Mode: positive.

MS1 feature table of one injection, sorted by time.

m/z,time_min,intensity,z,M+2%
496.479,14.65,3.2e1,-,-
142.987,14.65,2.6e1,-,-
616.569,14.65,2.4e1,-,-
494.465,14.66,3.2e1,-,-
271.085,14.66,2.1e1,-,-
989.515,14.66,1.5e1,-,-
516.442,14.66,1.5e1,-,-
374.301,14.66,1.4e1,-,-
492.453,14.67,3.5e1,-,-
582.583,14.67,2.0e1,-,-
607.149,14.67,1.4e1,-,-
223.980,14.68,2.9e1,-,-
536.504,14.68,2.9e1,-,-
554.545,14.68,2.8e1,-,-
467.438,14.68,1.7e1,-,-
494.465,14.69,3.2e1,-,-
186.973,14.69,3.0e1,-,-
622.609,14.69,2.1e1,-,-
367.618,14.69,1.9e1,-,-
496.467,14.70,3.0e1,-,-
590.539,14.70,2.7e1,-,-
609.180,14.70,2.4e1,-,-
509.272,14.70,2.0e1,-,-
678.681,14.70,1.5e1,-,-
594.575,14.71,3.1e1,-,-
140.996,14.71,4.3e1,-,-
524.506,14.71,3.7e1,-,-
157.080,14.71,2.6e1,-,-
602.550,14.71,2.3e1,-,-
110.017,14.71,1.7e1,-,-
568.568,14.72,2.1e1,-,-
243.879,14.73,4.8e1,-,-
520.478,14.73,4.4e1,-,-
540.545,14.73,2.0e1,-,-
530.475,14.73,2.0e1,-,-
271.095,14.73,1.8e1,-,-
623.617,14.73,1.7e1,-,-
354.320,14.73,1.6e1,-,-
548.500,14.74,3.4e1,-,-
452.414,14.74,1.9e1,-,-
663.635,14.74,1.5e1,-,-
485.277,14.75,6.8e1,-,-
466.429,14.75,2.7e1,-,-
555.557,14.75,1.5e1,-,-
536.510,14.76,2.8e1,-,-
969.544,14.76,2.7e1,-,-
992.520,14.76,2.3e1,-,-
596.579,14.76,2.3e1,-,-
448.240,14.76,1.8e1,-,-
662.633,14.76,1.8e1,-,-
165.984,14.76,1.7e1,-,-
646.624,14.76,3.5e1,-,-
580.196,14.76,2.1e1,-,-
571.461,14.76,2.1e1,-,-
563.529,14.76,1.4e1,-,-
552.538,14.77,3.0e1,-,-
634.612,14.77,2.4e1,-,-
689.106,14.77,1.7e1,-,-
302.975,14.78,5.6e1,-,-
141.975,14.78,4.6e1,-,-
590.554,14.78,2.7e1,-,-
304.967,14.78,2.4e1,-,-
512.503,14.78,2.2e1,-,-
523.225,14.78,1.5e1,-,-
467.267,14.79,8.3e1,-,-
543.185,14.79,5.4e1,-,-
566.555,14.79,4.7e1,-,-
506.455,14.79,3.4e1,-,-
532.468,14.79,3.0e1,-,-
468.262,14.79,2.5e1,-,-
582.211,14.79,2.3e1,-,-
144.983,14.79,1.9e1,-,-
449.253,14.80,5.1e1,-,-
492.444,14.80,3.5e1,-,-
516.448,14.80,1.7e1,-,-
525.502,14.80,1.7e1,-,-
600.537,14.80,1.5e1,-,-
618.574,14.81,3.5e1,-,-
526.518,14.81,2.7e1,-,-
624.617,14.81,2.5e1,-,-
586.519,14.81,1.9e1,-,-
456.444,14.81,1.8e1,-,-
596.592,14.82,2.6e1,-,-
142.985,14.82,1.9e1,-,-
544.190,14.82,1.8e1,-,-
621.586,14.82,1.6e1,-,-
592.554,14.83,3.8e1,-,-
534.479,14.83,3.5e1,-,-
991.533,14.83,3.1e1,-,-
544.470,14.83,2.6e1,-,-
648.628,14.83,2.5e1,-,-
571.470,14.83,2.4e1,-,-
483.449,14.83,1.7e1,-,-
575.510,14.83,1.6e1,-,-
239.233,14.83,1.6e1,-,-
620.600,14.84,3.3e1,-,-
582.578,14.84,2.8e1,-,-
449.258,14.85,6.0e1,-,-
580.572,14.85,4.9e1,-,-
546.481,14.85,3.6e1,-,-
